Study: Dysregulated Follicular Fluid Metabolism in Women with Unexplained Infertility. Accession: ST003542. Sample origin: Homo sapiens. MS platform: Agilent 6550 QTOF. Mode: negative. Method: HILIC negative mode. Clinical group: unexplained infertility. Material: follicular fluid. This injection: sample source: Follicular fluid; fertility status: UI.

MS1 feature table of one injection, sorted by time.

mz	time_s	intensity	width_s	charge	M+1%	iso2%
392.2879	664	3.5e2	18	-	-	-
609.2750	664	3.2e2	11	-	-	-
154.9482	664	3.2e2	22	-	-	-
273.8248	664	2.8e2	11	-	-	-
202.9937	666	1.1e3	47	-	-	-
401.0045	666	1.1e3	39	-	-	-
251.0016	666	9.5e2	41	-	-	-
316.9854	666	8.3e2	23	-	-	-
302.9884	666	8.1e2	20	-	-	-
176.0395	666	6.7e2	10	-	-	-
371.0036	666	6.3e2	17	-	-	-
413.0139	666	4.6e2	13	-	-	-
350.0824	666	4.5e2	17	-	-	-
156.8662	666	4.4e2	12	-	-	-
232.9248	666	4.1e2	15	-	-	-
251.1303	666	4.0e2	13	-	-	-
182.0491	666	3.8e2	10	-	-	-
265.8497	666	3.7e2	10	-	-	-
252.9920	667	9.2e2	6	-	-	-
127.0026	667	6.9e2	66	-	-	-
259.9215	667	6.7e2	29	-	-	-
309.1680	667	4.1e2	6	-	-	-
208.9849	668	1.0e3	14	-	-	-
137.0240	668	8.2e2	9	-	-	-
333.0176	668	7.8e2	9	-	-	-
324.9881	668	7.6e2	13	-	-	-
177.0188	668	7.3e2	18	-	-	-
261.8140	668	6.2e2	26	-	-	-
217.8463	668	5.6e2	15	-	-	-
335.0386	668	5.5e2	21	-	-	-
411.0097	668	3.7e2	10	-	-	-
221.1184	668	3.5e2	15	-	-	-
273.0013	669	9.8e2	18	-	-	-
267.0084	669	9.5e2	18	-	-	-
170.0206	669	5.6e2	11	-	-	-
437.0170	669	4.6e2	13	-	-	-
407.0055	669	3.7e2	14	-	-	-
231.9901	669	3.2e2	4	-	-	-
439.0060	669	3.1e2	9	-	-	-
251.0927	669	2.9e2	14	-	-	-
357.0834	670	7.5e2	48	-	-	-
145.0137	670	5.8e2	17	-	-	-
399.0037	670	4.9e2	15	-	-	-
273.8270	670	4.6e2	16	-	-	-
250.9951	673	1.0e3	8	-	-	-
337.0304	673	8.1e2	25	-	-	-
292.0169	673	5.3e2	30	-	-	-
237.9996	673	4.8e2	15	-	-	-
465.0152	673	4.7e2	11	-	-	-
128.0326	673	4.4e2	11	-	-	-
395.0245	673	3.1e2	12	-	-	-
343.9963	674	5.7e2	13	-	-	-
201.8348	674	5.6e2	19	-	-	-
127.0045	674	5.4e2	13	-	-	-
285.0707	674	4.0e2	9	-	-	-
335.9315	674	3.6e2	12	-	-	-
266.1045	674	3.4e2	7	-	-	-
103.0390	674	3.0e2	18	-	-	-
278.9900	675	1.1e3	19	-	-	-
207.0000	675	1.0e3	17	-	-	-
220.8447	675	9.8e2	90	-	-	-
408.9996	675	7.6e2	16	-	-	-
385.0103	675	7.0e2	12	-	-	-
334.9996	675	6.9e2	11	-	-	-
349.0315	675	4.7e2	8	-	-	-
121.0287	676	1.0e3	45	-	-	-
263.0130	676	8.7e2	14	-	-	-
258.8204	676	7.0e2	34	-	-	-
177.9035	676	5.7e2	33	-	-	-
185.1171	676	4.7e2	27	-	-	-
451.0010	676	4.5e2	10	-	-	-
463.0018	676	3.7e2	11	-	-	-
402.0069	676	2.7e2	17	-	-	-
293.1737	678	7.8e2	35	-	-	-
330.9952	678	7.1e2	22	-	-	-
348.9974	678	6.6e2	16	-	-	-
257.9211	678	6.5e2	27	-	-	-
203.8006	678	4.3e2	11	-	-	-
200.8057	678	4.1e2	18	-	-	-
279.1589	678	2.4e2	11	-	-	-
210.9991	679	1.0e3	31	-	-	-
257.9250	679	9.0e2	113	-	-	-
271.0179	679	6.4e2	18	-	-	-
179.0121	679	6.0e2	20	-	-	-
197.9586	679	4.9e2	49	-	-	-
156.9987	679	4.4e2	13	-	-	-
127.0413	679	4.2e2	5	-	-	-
151.0024	679	3.4e2	11	-	-	-
347.0072	680	7.2e2	11	-	-	-
418.0714	680	6.2e2	10	-	-	-
188.0354	680	5.1e2	46	-	-	-
208.9857	681	1.1e3	23	-	-	-
282.9839	681	9.6e2	11	-	-	-
333.0035	681	9.0e2	15	-	-	-
352.9958	681	7.1e2	16	-	-	-
357.0773	681	7.0e2	17	-	-	-
389.0044	681	6.4e2	29	-	-	-
379.0134	681	5.9e2	15	-	-	-
538.3167	681	5.5e2	24	-	-	-
138.8604	681	4.2e2	25	-	-	-
239.0936	681	3.9e2	11	-	-	-
269.1753	681	3.6e2	13	-	-	-
403.2851	681	3.4e2	11	-	-	-
316.9954	684	9.6e2	28	-	-	-
276.9359	684	9.0e2	18	-	-	-
365.0121	684	8.8e2	23	-	-	-
303.0873	684	5.2e2	6	-	-	-
185.0009	684	4.7e2	11	-	-	-
249.9754	684	4.3e2	10	-	-	-
394.0725	684	2.7e2	7	-	-	-
405.0143	685	1.0e3	31	-	-	-
238.9946	685	9.5e2	10	-	-	-
370.9960	685	7.5e2	15	-	-	-
196.8780	685	4.8e2	28	-	-	-
241.0100	686	1.0e3	54	-	-	-
349.1107	686	9.7e2	48	-	-	-
171.0204	686	7.9e2	34	-	-	-
311.2219	686	7.0e2	32	-	-	-
343.0019	686	5.9e2	9	-	-	-
122.0250	686	4.5e2	18	-	-	-
371.9084	686	3.1e2	17	-	-	-
281.1769	686	2.7e2	13	-	-	-
177.0192	687	9.5e2	21	-	-	-
167.0165	687	6.2e2	11	-	-	-
433.0690	687	4.9e2	28	-	-	-
467.0174	687	3.2e2	9	-	-	-
285.0405	690	9.6e2	39	-	-	-
312.9968	690	7.4e2	8	-	-	-
261.8129	690	5.4e2	45	-	-	-
254.0460	690	5.4e2	37	-	-	-
137.8925	690	4.7e2	22	-	-	-
330.9201	691	9.5e2	99	-	-	-
145.0123	691	8.6e2	29	-	-	-
328.9996	691	7.8e2	35	-	-	-
376.9984	691	7.3e2	9	-	-	-
156.9920	691	6.2e2	12	-	-	-
346.0904	691	3.1e2	11	-	-	-
234.9949	692	9.9e2	16	-	-	-
400.9982	692	8.6e2	18	-	-	-
418.9982	692	7.7e2	16	-	-	-
190.0146	692	6.7e2	30	-	-	-
351.1264	692	6.5e2	109	-	-	-
165.0185	692	5.9e2	34	-	-	-
167.0218	692	5.7e2	8	-	-	-
293.0225	692	5.5e2	12	-	-	-
317.0990	692	5.0e2	42	-	-	-
248.0332	692	4.9e2	4	-	-	-
421.1559	692	4.3e2	14	-	-	-
292.0155	692	4.0e2	13	-	-	-
299.0158	693	9.1e2	23	-	-	-
335.0033	693	7.9e2	12	-	-	-
108.0220	693	5.1e2	20	-	-	-
526.1527	693	3.5e2	12	-	-	-
200.8021	693	3.1e2	14	-	-	-
209.0037	694	9.3e2	42	-	-	-
339.1990	694	5.8e2	17	-	-	-
260.0224	694	5.8e2	19	-	-	-
413.0102	694	5.2e2	10	-	-	-
395.0178	694	4.7e2	6	-	-	-
435.0084	694	4.5e2	16	-	-	-
451.0083	694	4.1e2	10	-	-	-
391.0913	694	3.1e2	14	-	-	-
296.9979	697	7.4e2	8	-	-	-
260.9187	697	5.2e2	40	-	-	-
463.0236	697	5.0e2	20	-	-	-
297.2441	697	4.6e2	36	-	-	-
330.9987	698	9.3e2	26	-	-	-
144.9922	698	8.3e2	30	-	-	-
153.0185	698	7.3e2	37	-	-	-
222.8412	698	6.4e2	13	-	-	-
399.2211	698	6.1e2	62	-	-	-
165.0556	698	5.9e2	22	-	-	-
266.1060	698	3.1e2	15	-	-	-
197.0027	699	8.5e2	23	-	-	-
385.0070	699	8.3e2	11	-	-	-
310.9961	699	8.2e2	38	-	-	-
176.0437	699	8.0e2	58	-	-	-
259.9201	699	6.8e2	20	-	-	-
129.0524	699	6.6e2	17	-	-	-
135.0063	699	5.2e2	21	-	-	-
407.0023	699	4.9e2	20	-	-	-
128.0352	699	4.9e2	39	-	-	-
279.1616	699	3.7e2	12	-	-	-
101.0238	700	8.8e2	55	-	-	-
365.2712	700	5.3e2	22	-	-	-
437.0107	700	4.8e2	5	-	-	-
206.9955	702	1.1e3	11	-	-	-
212.9919	702	1.0e3	16	-	-	-
217.8497	702	9.7e2	113	-	-	-
174.9571	702	9.0e2	11	-	-	-
504.3100	702	8.1e2	33	-	-	-
429.0239	702	5.1e2	17	-	-	-
419.0778	702	3.8e2	21	-	-	-
383.0038	703	1.0e3	10	-	-	-
378.9959	703	6.0e2	14	-	-	-
200.8061	703	5.7e2	13	-	-	-
201.8338	703	4.2e2	28	-	-	-
217.0720	703	4.1e2	37	-	-	-
103.0014	703	3.0e2	11	-	-	-
255.2325	704	1.1e3	116	-	-	-
179.0346	704	6.2e2	18	-	-	-
260.0171	704	5.5e2	16	-	-	-
159.0303	705	9.6e2	6	-	-	-
383.1485	705	5.7e2	13	-	-	-
205.9960	705	3.9e2	11	-	-	-
334.0729	705	3.3e2	18	-	-	-
296.9914	708	9.0e2	8	-	-	-
376.9933	708	7.8e2	22	-	-	-
385.1697	708	7.7e2	44	-	-	-
399.0015	708	6.7e2	7	-	-	-
309.1008	708	4.9e2	10	-	-	-
435.0114	708	4.8e2	9	-	-	-
154.8682	708	4.5e2	33	-	-	-
646.2457	708	4.2e2	20	-	-	-
363.2572	708	4.0e2	11	-	-	-
277.0517	708	3.8e2	9	-	-	-
588.3305	709	1.0e3	33	-	-	-
357.0824	709	7.3e2	40	-	-	-
122.0249	709	4.8e2	29	-	-	-
271.2280	709	4.2e2	13	-	-	-
554.3031	709	3.7e2	16	-	-	-
256.8222	710	9.6e2	26	-	-	-
258.8171	710	6.3e2	37	-	-	-
161.0035	710	6.0e2	39	-	-	-
432.0180	710	6.0e2	21	-	-	-
393.0122	710	5.6e2	9	-	-	-
245.1401	710	5.0e2	8	-	-	-
451.0033	710	4.4e2	10	-	-	-
249.9771	710	4.4e2	14	-	-	-
265.0094	711	1.0e3	12	-	-	-
297.1536	711	9.7e2	21	-	-	-
415.0083	711	8.2e2	17	-	-	-
238.9972	711	8.1e2	13	-	-	-
405.0098	711	7.7e2	36	-	-	-
123.0083	711	7.3e2	82	-	-	-
148.0336	711	4.5e2	33	-	-	-
353.2705	711	4.2e2	7	-	-	-
448.0597	712	1.0e3	95	-	-	-
176.0124	712	7.3e2	12	-	-	-
331.0232	712	7.1e2	19	-	-	-
196.8790	712	5.3e2	20	-	-	-
134.0257	712	5.1e2	12	-	-	-
491.3760	712	3.7e2	13	-	-	-
348.9969	713	9.8e2	11	-	-	-
383.1555	713	8.8e2	10	-	-	-
565.3318	713	7.4e2	38	-	-	-
266.1527	713	7.1e2	43	-	-	-
128.0098	713	7.0e2	65	-	-	-
257.1761	713	5.3e2	7	-	-	-
254.0417	713	4.0e2	6	-	-	-
253.8271	714	8.1e2	166	-	-	-
144.0459	714	4.6e2	20	-	-	-
467.0211	714	3.6e2	12	-	-	-
278.9985	715	9.5e2	19	-	-	-
156.9926	715	8.0e2	10	-	-	-
250.9369	715	6.2e2	38	-	-	-
481.3498	715	5.4e2	20	-	-	-
589.3364	715	3.0e2	16	-	-	-
206.9958	716	1.1e3	15	-	-	-
383.1994	716	1.0e3	49	-	-	-
245.0932	716	9.1e2	90	-	-	-
205.0329	716	7.9e2	15	-	-	-
153.0189	716	7.9e2	22	-	-	-
167.0185	716	7.3e2	32	-	-	-
185.0018	716	6.6e2	23	-	-	-
317.0973	716	5.7e2	27	-	-	-
217.0699	716	4.4e2	18	-	-	-
159.0246	717	8.4e2	8	-	-	-
387.0021	717	8.1e2	24	-	-	-
381.0077	717	7.5e2	31	-	-	-
423.0035	717	6.6e2	13	-	-	-
197.9581	717	4.5e2	12	-	-	-
251.0895	717	3.7e2	14	-	-	-
365.0105	719	9.9e2	18	-	-	-
335.0085	719	9.0e2	11	-	-	-
361.0074	719	7.4e2	32	-	-	-
200.9948	719	7.3e2	17	-	-	-
435.0823	719	7.2e2	53	-	-	-
207.0380	719	5.8e2	24	-	-	-
137.8915	719	4.8e2	28	-	-	-
129.0554	719	4.5e2	38	-	-	-
217.8489	722	7.6e2	71	-	-	-
379.0064	722	6.8e2	8	-	-	-
377.0118	722	6.3e2	14	-	-	-
307.1887	722	5.5e2	23	-	-	-
186.8736	722	5.5e2	60	-	-	-
391.0939	722	5.3e2	33	-	-	-
108.0213	722	4.5e2	14	-	-	-
279.0063	723	1.0e3	13	-	-	-
423.0105	723	9.0e2	19	-	-	-
542.3375	723	7.7e2	44	-	-	-
274.0529	723	5.9e2	47	-	-	-
261.8151	723	5.4e2	7	-	-	-
307.1930	723	4.5e2	27	-	-	-
309.1723	725	8.4e2	16	-	-	-
261.0879	725	8.3e2	34	-	-	-
176.0417	725	7.9e2	11	-	-	-
159.0300	725	6.7e2	5	-	-	-
165.0194	725	5.8e2	9	-	-	-
441.0029	725	4.8e2	12	-	-	-
116.0715	725	4.7e2	8	-	-	-
292.0156	725	4.7e2	10	-	-	-
193.9939	725	3.6e2	11	-	-	-
158.9830	725	3.5e2	11	-	-	-
220.8449	726	9.4e2	78	-	-	-
142.0866	726	7.6e2	9	-	-	-
205.0341	726	7.3e2	15	-	-	-
233.0671	726	6.2e2	30	-	-	-
590.3467	726	4.5e2	24	-	-	-
173.9933	727	9.1e2	36	-	-	-
363.0115	727	8.2e2	24	-	-	-
432.3209	727	6.8e2	26	-	-	-
463.0210	727	6.7e2	9	-	-	-
483.0056	727	3.9e2	11	-	-	-
255.9934	727	3.6e2	8	-	-	-
244.1184	728	1.0e3	12	-	-	-
262.9915	728	9.5e2	16	-	-	-
283.1922	728	6.9e2	25	-	-	-
429.0149	728	6.7e2	14	-	-	-
421.0018	728	6.6e2	10	-	-	-
118.9929	728	5.9e2	10	-	-	-
365.2706	728	5.9e2	25	-	-	-
135.0077	728	5.5e2	11	-	-	-
367.0054	729	1.0e3	44	-	-	-
415.0154	729	9.4e2	31	-	-	-
407.0027	729	6.5e2	18	-	-	-
479.3373	729	6.4e2	41	-	-	-
128.0363	729	5.7e2	19	-	-	-
335.0384	729	5.7e2	14	-	-	-
285.2071	729	5.7e2	23	-	-	-
483.3671	729	5.5e2	31	-	-	-
310.2107	729	5.1e2	26	-	-	-
407.2820	729	5.1e2	24	-	-	-
466.3627	729	5.0e2	24	-	-	-
421.2625	729	4.0e2	20	-	-	-
234.9936	731	1.1e3	8	-	-	-
174.0406	731	8.0e2	52	-	-	-
183.1385	731	6.8e2	47	-	-	-
532.2989	731	5.7e2	41	-	-	-
236.0890	733	7.3e2	15	-	-	-
600.2849	733	6.3e2	34	-	-	-
357.0847	733	5.7e2	16	-	-	-
205.9945	733	4.7e2	21	-	-	-
243.9915	733	4.1e2	12	-	-	-
102.9999	733	4.1e2	12	-	-	-
206.9973	734	9.9e2	6	-	-	-
433.0147	734	8.7e2	31	-	-	-
254.0468	734	7.9e2	42	-	-	-
423.0612	734	6.8e2	23	-	-	-
185.0035	734	6.4e2	7	-	-	-
274.0499	734	6.0e2	14	-	-	-
350.0817	734	5.9e2	112	-	-	-
465.0171	734	5.8e2	9	-	-	-
161.8426	734	5.5e2	20	-	-	-
263.0131	735	1.0e3	19	-	-	-
405.0044	735	8.2e2	34	-	-	-
184.9986	735	6.4e2	13	-	-	-
461.0181	735	6.1e2	17	-	-	-
148.9867	735	6.0e2	9	-	-	-
217.9952	735	4.1e2	4	-	-	-
493.3900	735	3.5e2	10	-	-	-
389.0031	736	9.3e2	33	-	-	-
375.0043	736	7.9e2	10	-	-	-
419.0050	736	7.5e2	14	-	-	-
126.9041	736	7.0e2	29	-	-	-
427.0142	736	6.2e2	16	-	-	-
196.8108	736	5.4e2	15	-	-	-
467.2971	736	4.6e2	18	-	-	-
354.9953	737	8.8e2	11	-	-	-
347.0915	737	6.7e2	14	-	-	-
276.9410	737	6.4e2	4	-	-	-
176.0108	737	6.4e2	14	-	-	-
299.2587	737	4.8e2	11	-	-	-
531.2862	737	4.1e2	10	-	-	-
457.0185	737	3.9e2	8	-	-	-
245.0914	738	7.2e2	41	-	-	-
233.0673	738	6.8e2	30	-	-	-
128.0352	738	5.6e2	53	-	-	-
437.0033	738	5.1e2	12	-	-	-
399.2248	738	4.2e2	10	-	-	-
491.3737	739	6.8e2	45	-	-	-
139.0033	739	6.3e2	64	-	-	-
506.3283	739	5.7e2	7	-	-	-
425.0155	739	5.5e2	9	-	-	-
497.2783	739	5.2e2	31	-	-	-
367.1220	739	4.2e2	16	-	-	-
624.3379	739	3.9e2	15	-	-	-
241.0091	740	1.0e3	8	-	-	-
507.3701	740	6.5e2	36	-	-	-
266.1496	740	5.6e2	24	-	-	-
453.0221	740	5.2e2	12	-	-	-
463.0031	740	5.2e2	10	-	-	-
449.0653	740	4.3e2	21	-	-	-
303.0825	740	3.8e2	9	-	-	-
207.0057	742	1.1e3	22	-	-	-
114.0548	742	7.0e2	16	-	-	-
525.2940	742	6.9e2	34	-	-	-
448.2825	742	6.4e2	11	-	-	-
515.2862	742	6.1e2	21	-	-	-
333.0587	742	5.4e2	18	-	-	-
